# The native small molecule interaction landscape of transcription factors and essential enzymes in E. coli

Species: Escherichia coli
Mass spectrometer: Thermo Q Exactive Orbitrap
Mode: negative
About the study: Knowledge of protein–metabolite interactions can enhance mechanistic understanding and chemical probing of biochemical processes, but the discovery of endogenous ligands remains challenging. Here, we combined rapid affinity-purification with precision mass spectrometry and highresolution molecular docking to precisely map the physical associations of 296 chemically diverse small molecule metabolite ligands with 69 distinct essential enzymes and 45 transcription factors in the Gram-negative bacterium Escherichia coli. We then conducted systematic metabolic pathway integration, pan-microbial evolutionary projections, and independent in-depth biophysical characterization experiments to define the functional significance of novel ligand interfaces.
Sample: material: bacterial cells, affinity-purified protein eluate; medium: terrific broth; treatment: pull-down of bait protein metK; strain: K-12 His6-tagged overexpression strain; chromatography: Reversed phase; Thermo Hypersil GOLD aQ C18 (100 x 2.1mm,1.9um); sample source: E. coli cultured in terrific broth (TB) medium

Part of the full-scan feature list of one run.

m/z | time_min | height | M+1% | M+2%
131.070 | 8.29 | 4.9e4 | - | -
332.287 | 8.31 | 1.2e5 | - | -
341.251 | 8.31 | 7.4e4 | - | -
353.160 | 8.31 | 7.1e4 | - | -
325.256 | 8.31 | 6.0e4 | - | -
185.100 | 8.31 | 5.8e4 | - | -
618.298 | 8.31 | 5.5e4 | - | -
210.076 | 8.31 | 5.4e4 | - | -
423.384 | 8.31 | 5.3e4 | - | -
469.316 | 8.33 | 9.5e4 | - | -
371.207 | 8.33 | 7.4e4 | - | -
181.086 | 8.33 | 5.9e4 | - | -
443.242 | 8.33 | 5.9e4 | - | -
401.218 | 8.33 | 5.5e4 | - | -
309.170 | 8.33 | 5.3e4 | - | -
383.280 | 8.33 | 5.2e4 | - | -
189.076 | 8.33 | 5.1e4 | - | -
373.150 | 8.33 | 4.9e4 | - | -
209.081 | 8.35 | 6.5e4 | - | -
289.220 | 8.35 | 5.1e4 | - | -
191.107 | 8.37 | 7.6e4 | - | -
243.051 | 8.37 | 6.9e4 | - | -
311.974 | 8.37 | 4.8e4 | - | -
535.472 | 8.39 | 1.1e5 | - | -
226.072 | 8.39 | 5.2e4 | - | -
355.339 | 8.41 | 8.0e4 | - | -
141.091 | 8.43 | 6.9e4 | - | -
325.293 | 8.43 | 6.4e4 | - | -
138.055 | 8.45 | 6.0e4 | - | -
397.186 | 8.45 | 5.3e4 | - | -
355.140 | 8.47 | 6.6e4 | - | -
415.197 | 8.49 | 7.3e4 | - | -
369.192 | 8.49 | 7.2e4 | - | -
385.223 | 8.49 | 6.2e4 | - | -
392.236 | 8.51 | 1.1e5 | - | -
261.098 | 8.51 | 6.5e4 | - | -
339.145 | 8.53 | 9.7e4 | - | -
200.055 | 8.55 | 8.8e4 | - | -
185.100 | 8.55 | 7.2e4 | - | -
401.254 | 8.57 | 1.0e5 | - | -
427.210 | 8.57 | 9.2e4 | - | -
198.113 | 8.57 | 8.0e4 | - | -
327.108 | 8.57 | 8.0e4 | - | -
136.039 | 8.57 | 7.9e4 | - | -
161.912 | 8.59 | 9.8e4 | - | -
226.071 | 8.59 | 8.3e4 | - | -
179.070 | 8.59 | 6.4e4 | - | -
152.985 | 8.61 | 1.1e5 | - | -
333.155 | 8.63 | 9.1e4 | - | -
389.181 | 8.63 | 8.6e4 | - | -
195.102 | 8.63 | 8.5e4 | - | -
482.304 | 8.63 | 8.1e4 | - | -
271.155 | 8.63 | 8.0e4 | - | -
477.289 | 8.64 | 9.6e4 | - | -
283.191 | 8.66 | 8.8e4 | - | -
420.268 | 8.66 | 7.5e4 | - | -
151.987 | 8.68 | 8.8e4 | - | -
415.233 | 8.68 | 7.4e4 | - | -
401.291 | 8.70 | 1.1e5 | - | -
377.255 | 8.70 | 9.9e4 | - | -
151.042 | 8.70 | 7.5e4 | - | -
525.219 | 8.72 | 9.7e4 | - | -
479.287 | 8.72 | 9.4e4 | - | -
216.087 | 8.72 | 8.8e4 | - | -
315.181 | 8.74 | 9.5e4 | - | -
541.269 | 8.74 | 9.4e4 | - | -
746.463 | 8.74 | 8.9e4 | - | -
359.298 | 8.74 | 8.7e4 | - | -
138.969 | 8.76 | 8.2e4 | - | -
358.277 | 8.78 | 9.8e4 | - | -
431.228 | 8.78 | 7.5e4 | - | -
325.165 | 8.80 | 1.0e5 | - | -
529.268 | 8.80 | 1.0e5 | - | -
369.155 | 8.80 | 9.4e4 | - | -
795.569 | 8.80 | 8.6e4 | - | -
339.290 | 8.82 | 1.1e5 | - | -
243.051 | 8.82 | 9.6e4 | - | -
355.140 | 8.82 | 9.3e4 | - | -
341.124 | 8.84 | 1.0e5 | - | -
168.019 | 8.84 | 1.0e5 | - | -
199.133 | 8.86 | 1.1e5 | - | -
231.050 | 8.86 | 1.0e5 | - | -
158.081 | 8.86 | 1.0e5 | - | -
325.129 | 8.86 | 9.9e4 | - | -
327.108 | 8.86 | 9.1e4 | - | -
195.102 | 8.88 | 1.1e5 | - | -
178.993 | 8.90 | 1.0e5 | - | -
172.060 | 8.92 | 1.1e5 | - | -
402.006 | 8.92 | 1.1e5 | - | -
122.023 | 8.93 | 1.2e5 | - | -
136.039 | 8.95 | 9.5e4 | - | -
509.242 | 8.97 | 9.9e4 | - | -
369.241 | 9.01 | 1.1e5 | - | -
556.304 | 9.01 | 1.1e5 | - | -
526.269 | 9.01 | 1.1e5 | - | -
123.007 | 9.01 | 1.0e5 | - | -
271.155 | 9.01 | 1.0e5 | - | -
417.249 | 9.01 | 9.0e4 | - | -
127.002 | 9.01 | 8.9e4 | - | -
179.045 | 9.01 | 8.8e4 | - | -
327.108 | 9.03 | 1.2e5 | - | -
283.191 | 9.05 | 1.1e5 | - | -
299.026 | 9.05 | 1.1e5 | - | -
207.138 | 9.05 | 1.1e5 | - | -
537.345 | 9.05 | 9.8e4 | - | -
138.018 | 9.07 | 1.1e5 | - | -
325.129 | 9.07 | 1.0e5 | - | -
361.186 | 9.07 | 9.6e4 | - | -
172.097 | 9.09 | 1.1e5 | - | -
226.071 | 9.09 | 1.1e5 | - | -
274.137 | 9.09 | 1.0e5 | - | -
619.298 | 9.09 | 9.5e4 | - | -
195.102 | 9.11 | 9.9e4 | - | -
261.134 | 9.11 | 9.5e4 | - | -
165.018 | 9.13 | 1.2e5 | - | -
227.165 | 9.13 | 1.0e5 | - | -
117.018 | 9.15 | 8.5e4 | - | -
281.248 | 9.21 | 1.2e5 | - | -
151.042 | 9.21 | 1.0e5 | - | -
201.040 | 9.21 | 1.0e5 | - | -
136.039 | 9.21 | 1.0e5 | - | -
341.123 | 9.21 | 1.0e5 | - | -
243.051 | 9.22 | 1.1e5 | - | -
231.050 | 9.24 | 1.1e5 | - | -
214.024 | 9.24 | 1.1e5 | - | -
169.016 | 9.24 | 9.1e4 | - | -
507.262 | 9.24 | 8.1e4 | - | -
174.076 | 9.24 | 7.9e4 | - | -
207.138 | 9.26 | 1.1e5 | - | -
196.024 | 9.28 | 1.1e5 | - | -
124.998 | 9.28 | 9.0e4 | - | -
247.118 | 9.34 | 1.1e5 | - | -
282.146 | 9.34 | 9.1e4 | - | -
587.254 | 9.36 | 1.1e5 | - | -
271.155 | 9.36 | 1.1e5 | - | -
339.290 | 9.36 | 1.1e5 | - | -
343.158 | 9.36 | 1.0e5 | - | -
164.894 | 9.36 | 8.9e4 | - | -
143.047 | 9.38 | 9.9e4 | - | -
620.383 | 9.46 | 1.1e5 | - | -
118.013 | 9.46 | 1.0e5 | - | -
551.343 | 9.46 | 1.0e5 | - | -
193.061 | 9.46 | 8.6e4 | - | -
226.071 | 9.49 | 1.1e5 | - | -
281.103 | 9.49 | 1.1e5 | - | -
174.076 | 9.49 | 9.1e4 | - | -
125.899 | 9.51 | 1.1e5 | - | -
193.050 | 9.51 | 1.0e5 | - | -
220.082 | 9.51 | 1.0e5 | - | -
387.166 | 9.53 | 1.1e5 | - | -
491.322 | 9.55 | 1.1e5 | - | -
152.985 | 9.63 | 9.5e4 | - | -
405.249 | 9.65 | 1.0e5 | - | -
158.081 | 9.65 | 1.0e5 | - | -
212.092 | 9.65 | 9.9e4 | - | -
333.155 | 9.65 | 9.2e4 | - | -
325.129 | 9.67 | 1.1e5 | - | -
179.045 | 9.67 | 9.9e4 | - | -
154.013 | 9.69 | 1.1e5 | - | -
355.176 | 9.69 | 1.0e5 | - | -
521.314 | 9.69 | 8.8e4 | - | -
199.133 | 9.71 | 1.0e5 | - | -
714.300 | 9.71 | 9.7e4 | - | -
163.075 | 9.71 | 9.5e4 | - | -
169.069 | 9.71 | 9.3e4 | - | -
146.023 | 9.71 | 9.2e4 | - | -
529.287 | 9.73 | 8.7e4 | - | -
573.268 | 9.78 | 1.1e5 | - | -
477.342 | 9.80 | 1.2e5 | - | -
368.265 | 9.80 | 9.0e4 | - | -
357.174 | 9.82 | 8.2e4 | - | -
241.217 | 9.84 | 1.0e5 | - | -
387.166 | 9.84 | 9.6e4 | - | -
424.262 | 9.86 | 1.1e5 | - | -
194.987 | 9.86 | 1.1e5 | - | -
236.095 | 9.86 | 9.2e4 | - | -
